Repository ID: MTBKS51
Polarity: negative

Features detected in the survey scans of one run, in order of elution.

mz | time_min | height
1845.556 | 2.16 | 1.2e1
1080.805 | 2.16 | 7.1e0
1610.426 | 2.16 | 7.1e0
1692.007 | 2.17 | 2.0e1
145.056 | 2.17 | 4.1e0
429.002 | 2.19 | 2.0e1
1385.918 | 2.19 | 2.0e1
285.898 | 2.20 | 6.1e0
949.280 | 2.23 | 2.5e1
897.952 | 2.26 | 4.3e1
795.002 | 2.26 | 2.7e1
1624.064 | 2.27 | 4.5e1
145.048 | 2.27 | 4.5e1
1548.087 | 2.27 | 4.4e1
870.095 | 2.27 | 3.5e1
1179.059 | 2.27 | 4.8e1
1157.076 | 2.27 | 4.1e1
338.968 | 2.27 | 3.9e1
1588.151 | 2.27 | 3.6e1
1625.046 | 2.27 | 3.5e1
176.000 | 2.27 | 3.4e1
847.028 | 2.27 | 3.0e1
163.061 | 2.27 | 3.0e1
101.023 | 2.27 | 2.8e1
1591.149 | 2.27 | 2.7e1
1145.072 | 2.27 | 2.0e1
764.119 | 2.27 | 1.5e1
668.126 | 2.28 | 4.8e1
1508.183 | 2.28 | 4.8e1
762.111 | 2.28 | 4.4e1
243.003 | 2.28 | 4.3e1
535.101 | 2.28 | 4.3e1
583.031 | 2.28 | 3.9e1
1627.047 | 2.28 | 3.9e1
191.997 | 2.28 | 3.2e1
178.981 | 2.28 | 2.7e1
1222.050 | 2.28 | 2.6e1
1331.980 | 2.28 | 1.8e1
1163.184 | 2.29 | 4.2e1
1217.105 | 2.29 | 3.9e1
787.023 | 2.29 | 2.9e1
1184.049 | 2.29 | 2.8e1
1292.249 | 2.31 | 1.6e1
168.892 | 2.32 | 2.3e1
442.964 | 2.33 | 3.8e1
538.109 | 2.33 | 1.9e1
116.925 | 2.33 | 1.1e1
345.907 | 2.33 | 3.4e1
152.892 | 2.33 | 3.1e1
442.010 | 2.35 | 1.8e1
1086.827 | 2.35 | 1.0e1
1392.424 | 2.37 | 8.1e0
1545.443 | 2.37 | 6.1e0
134.983 | 2.37 | 5.1e0
113.024 | 2.38 | 9.1e0
562.983 | 2.39 | 4.6e1
468.065 | 2.39 | 3.7e1
403.048 | 2.39 | 1.1e1
359.025 | 2.39 | 7.1e0
612.136 | 2.39 | 6.1e0
163.038 | 2.40 | 3.1e1
509.050 | 2.41 | 4.4e1
371.558 | 2.41 | 6.4e0
225.056 | 2.42 | 2.9e1
179.039 | 2.43 | 4.9e1
208.057 | 2.43 | 3.2e1
116.926 | 2.43 | 1.4e1
404.009 | 2.43 | 6.1e0
493.960 | 2.44 | 9.1e0
770.040 | 2.44 | 7.1e0
436.009 | 2.44 | 3.4e1
468.959 | 2.44 | 3.4e1
768.065 | 2.44 | 2.2e1
705.161 | 2.45 | 4.9e1
101.024 | 2.45 | 4.8e1
491.964 | 2.45 | 3.5e1
113.021 | 2.45 | 3.3e1
305.031 | 2.45 | 1.9e1
183.013 | 2.45 | 1.6e1
789.048 | 2.45 | 1.4e1
462.983 | 2.45 | 1.4e1
687.165 | 2.45 | 5.4e0
669.125 | 2.46 | 4.8e1
338.998 | 2.46 | 3.5e1
431.979 | 2.46 | 3.0e1
535.076 | 2.46 | 1.7e1
161.042 | 2.47 | 4.8e1
646.093 | 2.47 | 1.9e1
102.949 | 2.49 | 1.4e1
436.976 | 2.50 | 8.0e0
206.971 | 2.51 | 7.1e0
385.110 | 2.52 | 2.4e1
432.976 | 2.53 | 1.3e1
287.072 | 2.54 | 3.7e1
375.045 | 2.54 | 3.1e1
1247.366 | 2.55 | 6.1e0
504.087 | 2.55 | 2.5e1
343.087 | 2.56 | 1.3e1
162.892 | 2.56 | 8.1e0
483.004 | 2.57 | 2.2e1
461.031 | 2.58 | 3.5e1
481.033 | 2.58 | 3.5e1
358.018 | 2.58 | 3.2e1
280.035 | 2.58 | 1.3e1
1093.826 | 2.58 | 6.1e0
509.059 | 2.62 | 1.1e1
178.968 | 2.62 | 4.1e0
1028.286 | 2.64 | 5.1e0
114.054 | 2.66 | 2.4e1
102.948 | 2.66 | 1.6e1
657.223 | 2.66 | 9.1e0
173.866 | 2.66 | 9.1e0
439.989 | 2.66 | 8.1e0
113.017 | 2.66 | 8.1e0
161.045 | 2.67 | 1.7e1
152.895 | 2.67 | 1.1e1
178.979 | 2.70 | 7.1e0
156.893 | 2.70 | 4.2e0
833.289 | 2.71 | 4.4e1
183.015 | 2.71 | 2.0e1
349.102 | 2.71 | 6.1e0
160.894 | 2.72 | 4.1e0
128.037 | 2.74 | 3.0e0
418.028 | 2.75 | 7.1e0
611.130 | 2.76 | 7.1e0
555.164 | 2.77 | 5.2e0
341.086 | 2.77 | 8.1e0
146.937 | 2.77 | 7.1e0
722.204 | 2.80 | 1.5e1
134.984 | 2.81 | 9.1e0
145.924 | 2.82 | 8.1e0
358.025 | 2.83 | 2.1e1
375.035 | 2.83 | 1.8e1
418.078 | 2.84 | 5.1e0
197.041 | 2.86 | 4.8e1
531.000 | 2.86 | 3.6e1
959.172 | 2.87 | 4.6e1
520.052 | 2.87 | 3.1e1
628.967 | 2.88 | 3.4e1
354.092 | 2.88 | 3.2e1
477.856 | 2.88 | 2.0e1
134.863 | 2.88 | 4.1e0
446.072 | 2.89 | 3.0e1
1589.425 | 2.89 | 4.1e0
102.948 | 2.90 | 1.8e1
112.985 | 2.90 | 5.1e0
385.109 | 2.92 | 4.4e1
134.984 | 2.92 | 1.0e1
1091.257 | 2.93 | 1.2e1
103.920 | 2.93 | 1.0e1
338.085 | 2.93 | 1.1e1
118.986 | 2.93 | 4.1e0
162.983 | 2.94 | 1.1e1
152.897 | 2.96 | 1.4e1
456.015 | 2.97 | 1.2e1
226.880 | 2.97 | 6.6e0
121.031 | 2.97 | 6.1e0
245.985 | 2.97 | 5.1e0
550.060 | 2.98 | 5.1e0
116.926 | 3.00 | 1.9e1
373.046 | 3.00 | 1.8e1
1153.395 | 3.01 | 4.8e1
1207.318 | 3.01 | 7.3e0
100.933 | 3.04 | 6.1e0
102.946 | 3.07 | 1.9e1
162.984 | 3.07 | 9.1e0
112.982 | 3.08 | 6.1e0
134.866 | 3.08 | 6.1e0
478.090 | 3.09 | 2.4e1
118.987 | 3.09 | 8.1e0
306.079 | 3.09 | 1.6e1
162.892 | 3.09 | 8.1e0
1042.853 | 3.09 | 5.1e0
206.973 | 3.10 | 1.3e1
134.986 | 3.10 | 1.2e1
146.943 | 3.10 | 6.1e0
1297.444 | 3.11 | 1.6e1
472.962 | 3.13 | 1.7e1
1603.581 | 3.13 | 8.1e0
477.958 | 3.13 | 7.7e0
512.105 | 3.15 | 1.3e1
797.085 | 3.15 | 2.8e1
418.040 | 3.15 | 1.1e1
414.018 | 3.16 | 3.8e1
103.918 | 3.16 | 8.1e0
659.154 | 3.16 | 4.1e0
656.145 | 3.17 | 3.5e1
113.020 | 3.17 | 1.7e1
116.926 | 3.18 | 2.2e1
183.013 | 3.18 | 2.0e1
134.985 | 3.18 | 9.9e0
1473.505 | 3.20 | 3.1e1
132.865 | 3.20 | 5.0e0
373.038 | 3.21 | 2.7e1
152.012 | 3.21 | 2.6e1
223.053 | 3.21 | 2.3e1
118.993 | 3.21 | 7.0e0
206.973 | 3.22 | 1.1e1
401.027 | 3.22 | 9.1e0
373.047 | 3.24 | 1.2e1
